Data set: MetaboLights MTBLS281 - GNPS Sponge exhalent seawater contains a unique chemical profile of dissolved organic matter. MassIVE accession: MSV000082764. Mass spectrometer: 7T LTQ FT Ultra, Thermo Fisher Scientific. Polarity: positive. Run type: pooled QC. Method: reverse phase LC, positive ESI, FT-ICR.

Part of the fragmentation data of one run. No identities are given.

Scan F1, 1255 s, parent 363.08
mz	rel. int.
217.262	54
218.149	54
235.100	147
299.087	54
303.175	60
305.188	49
316.232	67
317.106	198
318.207	82
319.151	151
327.095	146
335.145	49
344.120	314
345.081	1000

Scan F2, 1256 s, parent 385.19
mz	rel. int.
277.155	61
313.182	50
323.266	42
325.232	34
331.080	62
339.093	52
340.292	36
341.099	32
349.027	464
352.975	32
357.240	40
367.069	1000
367.894	58
375.695	37

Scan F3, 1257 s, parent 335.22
mz	rel. int.
173.186	26
223.106	38
235.189	34
271.131	38
273.172	34
275.187	50
278.972	30
281.117	25
289.041	169
291.207	39
299.125	150
307.135	62
317.150	1000
318.049	45

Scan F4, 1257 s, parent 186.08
mz	rel. int.
60.000	41
95.901	27
108.877	22
125.963	279
126.954	78
130.108	53
138.101	65
140.111	84
142.019	23
143.982	214
156.014	30
158.052	35
167.983	1000
169.134	43

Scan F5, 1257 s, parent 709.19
mz	rel. int.
490.651	303
517.359	403
555.571	324
567.493	254
581.351	409
595.396	339
618.943	282
627.422	252
663.443	369
665.506	269
672.808	342
690.718	886
691.241	1000
691.922	898

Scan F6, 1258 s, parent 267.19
mz	rel. int.
155.063	66
185.083	86
194.973	42
207.055	59
211.125	59
220.986	82
222.208	36
223.107	42
225.078	135
231.020	108
235.023	40
239.128	86
249.063	1000
250.186	94

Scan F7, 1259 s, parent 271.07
mz	rel. int.
131.034	205
145.099	182
152.933	372
181.074	116
193.047	88
211.142	112
215.217	130
217.054	135
225.192	144
227.098	90
235.007	372
243.253	173
253.080	1000
254.027	100

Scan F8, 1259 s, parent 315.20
mz	rel. int.
145.089	34
187.230	36
227.141	57
241.139	141
245.095	34
251.205	35
255.182	90
269.159	163
271.119	57
273.192	32
279.041	111
280.131	32
287.037	81
297.173	1000

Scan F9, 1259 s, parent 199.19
mz	rel. int.
68.989	155
82.988	203
97.057	141
98.079	171
107.971	182
110.963	186
122.164	128
153.127	171
157.071	378
163.141	134
171.141	229
181.000	1000
182.029	240
184.124	181

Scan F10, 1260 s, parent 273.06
mz	rel. int.
131.051	166
145.124	233
154.815	362
199.149	134
217.088	83
227.153	161
228.160	118
229.119	131
231.186	126
237.079	111
245.163	132
254.106	163
255.091	1000
273.059	191

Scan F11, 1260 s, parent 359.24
mz	rel. int.
185.217	78
273.260	73
297.230	68
299.145	96
300.150	70
301.084	59
313.171	169
313.892	96
315.193	74
317.270	121
323.230	110
331.162	90
341.096	1000
342.193	141

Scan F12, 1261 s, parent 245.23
mz	rel. int.
161.113	100
171.107	106
185.015	156
186.069	59
187.043	114
199.069	189
199.902	95
201.195	47
202.146	84
203.039	261
217.103	289
227.045	887
228.203	1000
230.229	78

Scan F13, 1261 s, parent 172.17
mz	rel. int.
59.928	48
87.918	45
88.922	122
90.000	76
102.028	21
112.996	25
116.032	396
126.128	36
130.068	1000
130.957	50
153.989	220
155.018	74
157.067	28

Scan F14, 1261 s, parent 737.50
mz	rel. int.
304.236	220
391.280	326
421.659	340
447.529	466
456.972	192
609.528	247
610.672	266
675.475	190
679.440	205
693.205	284
694.545	210
701.255	295
718.873	1000
720.142	648

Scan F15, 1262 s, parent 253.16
mz	rel. int.
100.907	478
135.102	92
147.100	281
149.124	175
161.153	119
163.137	98
177.209	151
191.105	106
192.970	93
197.040	173
203.128	1000
204.081	90
207.081	158
235.071	675

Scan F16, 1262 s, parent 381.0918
mz	rel. int.
179.171	48
189.204	43
235.232	113
254.180	67
278.985	105
293.241	26
307.026	47
309.065	136
317.037	26
335.176	75
345.187	119
353.165	27
362.225	123
363.027	1000

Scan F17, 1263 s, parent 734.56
mz	rel. int.
253.887	274
370.312	237
542.505	241
573.432	233
593.159	278
603.385	489
606.512	412
607.296	512
654.056	528
677.293	309
702.184	724
716.168	984
717.105	1000
731.295	502

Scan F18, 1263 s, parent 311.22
mz	rel. int.
195.046	44
223.184	46
237.198	60
251.146	69
253.020	54
255.130	46
265.068	150
266.121	66
269.085	38
275.155	155
281.135	70
283.007	181
293.074	1000
294.094	79

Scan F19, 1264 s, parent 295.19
mz	rel. int.
207.177	41
221.043	87
225.086	49
231.131	41
233.165	50
235.044	61
237.091	78
239.070	221
249.139	161
259.122	140
263.015	65
267.109	60
276.218	45
277.069	1000

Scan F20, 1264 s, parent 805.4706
mz	rel. int.
386.074	224
425.155	525
437.368	208
456.484	183
577.560	219
644.557	278
676.777	203
678.397	204
684.112	198
686.451	245
712.948	291
737.453	196
786.915	611
787.537	1000

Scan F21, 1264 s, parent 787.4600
mz	rel. int.
343.262	181
503.138	323
599.316	241
630.507	334
689.316	225
705.601	1000
709.820	211
723.032	211
725.106	249
727.412	219
751.135	178
768.576	572
769.308	911
770.345	179

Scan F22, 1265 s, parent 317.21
mz	rel. int.
203.023	43
204.167	47
233.142	50
243.102	60
253.071	35
255.121	51
257.037	88
260.980	75
271.175	238
273.133	49
281.264	131
287.143	37
299.115	1000
300.155	61

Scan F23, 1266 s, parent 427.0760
mz	rel. int.
268.808	68
282.163	83
299.134	84
363.105	109
369.210	69
373.373	71
380.125	125
381.158	181
382.148	101
383.281	98
391.200	145
408.202	428
409.073	1000
410.109	65

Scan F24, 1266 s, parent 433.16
mz	rel. int.
179.071	64
269.193	175
270.094	99
287.171	282
288.274	138
346.271	75
373.177	99
387.072	180
388.266	104
396.312	75
397.107	220
414.189	314
415.109	1000
416.181	69

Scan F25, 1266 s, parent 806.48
mz	rel. int.
421.662	365
467.340	199
551.892	312
655.258	186
660.164	226
678.364	259
688.507	349
742.940	122
746.708	147
762.453	90
770.087	1000
770.961	138
787.950	747
789.074	320

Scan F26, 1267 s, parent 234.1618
mz	rel. int.
80.936	63
96.954	78
107.024	85
109.035	52
111.043	70
114.109	63
120.975	63
128.096	56
135.135	60
142.081	51
163.118	1000
181.059	725
198.173	886
216.083	133

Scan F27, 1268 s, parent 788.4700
mz	rel. int.
262.211	297
311.976	128
330.176	142
416.332	260
483.895	201
618.331	222
660.225	273
669.394	135
672.737	125
681.487	259
706.571	123
752.243	144
770.263	1000
771.257	663

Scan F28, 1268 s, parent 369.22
mz	rel. int.
225.236	45
293.341	45
305.099	69
307.271	77
309.145	87
323.098	430
324.120	156
325.185	103
332.753	52
333.300	139
341.196	49
350.230	202
351.159	1000
352.243	196

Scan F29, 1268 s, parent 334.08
mz	rel. int.
221.267	100
260.318	46
274.156	54
287.142	82
288.203	297
289.115	106
290.353	51
291.985	63
298.255	48
305.280	55
306.249	170
315.112	430
316.185	1000
317.053	67

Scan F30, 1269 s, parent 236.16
mz	rel. int.
81.026	69
96.932	62
106.964	90
108.947	58
111.020	58
113.929	52
120.988	67
123.068	62
127.949	60
134.989	48
163.077	978
181.089	681
198.136	1000
217.990	143
